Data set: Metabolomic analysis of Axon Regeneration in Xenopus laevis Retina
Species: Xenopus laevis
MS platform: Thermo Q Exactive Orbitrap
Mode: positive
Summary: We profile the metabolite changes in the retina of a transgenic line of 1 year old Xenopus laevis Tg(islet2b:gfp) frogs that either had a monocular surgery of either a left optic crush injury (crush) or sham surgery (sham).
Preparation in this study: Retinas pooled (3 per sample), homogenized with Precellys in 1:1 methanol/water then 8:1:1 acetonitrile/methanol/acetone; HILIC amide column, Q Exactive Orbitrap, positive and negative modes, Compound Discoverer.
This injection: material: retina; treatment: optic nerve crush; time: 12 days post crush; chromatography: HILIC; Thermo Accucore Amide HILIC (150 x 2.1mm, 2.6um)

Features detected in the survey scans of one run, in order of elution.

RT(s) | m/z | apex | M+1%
185 | 313.1977 | 1.1e5 | -
185 | 160.1329 | 1.1e5 | -
185 | 108.0576 | 1.0e5 | -
185 | 388.3926 | 1.0e5 | -
185 | 214.2160 | 9.8e4 | -
185 | 376.3563 | 9.3e4 | -
185 | 508.3325 | 9.2e4 | -
185 | 186.1848 | 9.0e4 | -
185 | 300.3165 | 8.7e4 | -
185 | 330.3145 | 8.5e4 | -
187 | 252.0189 | 9.8e4 | -
188 | 144.9818 | 4.8e5 | -
188 | 79.0422 | 1.4e5 | -
188 | 106.0527 | 9.1e4 | -
189 | 136.0503 | 4.7e5 | -
189 | 100.0872 | 3.8e5 | -
189 | 94.0529 | 1.4e5 | -
190 | 203.9950 | 9.7e4 | -
191 | 69.0453 | 1.3e6 | -
191 | 313.3204 | 1.0e6 | 17
191 | 299.3129 | 1.0e6 | -
191 | 325.1536 | 9.0e5 | -
191 | 258.2785 | 7.7e5 | -
191 | 88.1125 | 7.7e5 | -
191 | 84.0578 | 7.6e5 | 6
191 | 346.3094 | 6.7e5 | -
191 | 320.2883 | 6.7e5 | 26
191 | 285.3272 | 3.6e5 | 20
191 | 230.2473 | 3.3e5 | -
191 | 242.2836 | 2.5e5 | 20
191 | 217.1041 | 2.2e5 | -
191 | 79.9902 | 2.1e5 | -
191 | 312.3616 | 1.9e5 | -
191 | 334.2861 | 1.9e5 | -
191 | 566.3439 | 1.9e5 | 29
191 | 199.0007 | 1.6e5 | -
191 | 71.0820 | 1.6e5 | -
191 | 522.3179 | 1.6e5 | -
191 | 332.2705 | 1.5e5 | 36
191 | 228.2317 | 1.5e5 | -
191 | 350.1658 | 1.5e5 | -
191 | 654.3961 | 1.5e5 | 41
191 | 387.0860 | 1.5e5 | -
191 | 306.3057 | 1.4e5 | -
191 | 155.1539 | 1.2e5 | -
191 | 578.9037 | 1.2e5 | -
191 | 369.4274 | 1.0e5 | -
191 | 301.2042 | 1.0e5 | -
191 | 214.2524 | 9.4e4 | -
191 | 287.3403 | 8.8e4 | -
191 | 445.3342 | 8.3e4 | -
191 | 354.2491 | 8.2e4 | -
191 | 369.3829 | 8.2e4 | -
191 | 321.2970 | 7.9e4 | -
191 | 257.2661 | 7.8e4 | -
191 | 196.1537 | 7.7e4 | -
191 | 375.1610 | 7.6e4 | -
191 | 180.1743 | 7.6e4 | -
192 | 102.1279 | 5.3e5 | -
192 | 96.0577 | 1.1e5 | -
193 | 100.0396 | 3.0e5 | -
194 | 274.2733 | 8.5e4 | -
195 | 97.0763 | 6.0e5 | -
195 | 286.3096 | 2.4e5 | -
196 | 271.2736 | 1.0e6 | -
196 | 299.3049 | 1.0e6 | 21
196 | 285.2893 | 8.2e5 | -
196 | 84.0578 | 7.0e5 | -
196 | 315.3078 | 1.5e5 | -
196 | 259.2818 | 1.3e5 | -
196 | 99.0556 | 1.2e5 | -
197 | 83.0405 | 8.0e4 | -
200 | 139.0693 | 1.2e5 | -
200 | 83.0678 | 1.1e5 | -
202 | 84.0812 | 2.1e5 | -
202 | 286.2926 | 1.9e5 | -
202 | 83.0859 | 8.6e4 | -
203 | 96.0559 | 3.6e5 | -
203 | 79.0296 | 2.0e5 | -
204 | 138.1218 | 3.0e5 | -
205 | 111.0918 | 6.9e5 | -
206 | 272.2769 | 1.8e5 | -
206 | 272.2576 | 1.6e5 | -
207 | 102.1279 | 5.4e5 | -
207 | 83.0533 | 1.4e5 | -
207 | 83.0691 | 8.1e4 | -
208 | 284.3238 | 7.6e4 | -
213 | 316.3202 | 3.0e5 | -
213 | 113.0710 | 1.1e5 | -
213 | 163.1226 | 1.0e5 | -
213 | 152.1179 | 8.6e4 | -
214 | 278.2319 | 1.8e5 | -
214 | 225.1592 | 8.0e4 | -
215 | 83.0565 | 2.4e5 | -
216 | 83.0532 | 1.9e5 | -
216 | 284.3369 | 1.2e5 | -
216 | 357.3466 | 1.1e5 | -
217 | 146.1173 | 1.3e6 | -
217 | 130.1589 | 1.1e6 | 10
217 | 69.0453 | 1.1e6 | -
